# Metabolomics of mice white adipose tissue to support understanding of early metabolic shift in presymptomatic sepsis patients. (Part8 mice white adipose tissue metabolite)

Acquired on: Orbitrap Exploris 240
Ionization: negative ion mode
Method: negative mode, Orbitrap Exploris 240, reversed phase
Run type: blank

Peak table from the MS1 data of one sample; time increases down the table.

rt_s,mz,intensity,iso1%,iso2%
35,136.902,4.8e4,-,-
37,145.941,5.0e4,-,-
37,100.905,3.0e4,-,-
38,320.865,2.7e4,-,-
40,159.894,3.3e4,-,-
41,155.910,6.2e4,-,-
41,205.936,5.0e4,-,-
42,315.864,1.0e5,-,-
42,227.901,4.0e4,-,-
42,177.845,3.3e4,-,-
43,148.879,8.7e4,-,-
43,150.876,3.2e4,-,-
43,161.045,2.9e4,-,-
45,556.720,2.7e4,-,-
46,119.908,4.5e4,-,-
46,217.871,3.3e4,-,-
46,255.861,2.6e4,-,-
49,226.900,8.1e4,-,-
50,455.759,3.5e4,-,-
51,242.887,7.1e4,-,-
51,218.869,3.1e4,-,-
52,469.782,2.8e4,-,-
53,275.919,7.3e4,-,-
53,197.808,5.7e4,-,-
53,500.785,4.8e4,-,-
53,455.787,3.5e4,-,-
53,199.805,3.4e4,-,-
54,352.853,8.1e4,-,-
54,216.871,3.7e4,-,-
55,303.913,7.4e4,-,-
55,232.859,2.5e4,-,-
56,141.913,4.6e4,-,-
56,244.885,2.6e4,-,-
57,293.885,9.0e4,-,-
57,265.890,7.4e4,-,-
57,195.811,5.4e4,-,-
57,283.856,4.5e4,-,-
57,498.785,6.1e4,-,-
57,267.887,3.3e4,-,-
57,295.882,2.9e4,-,-
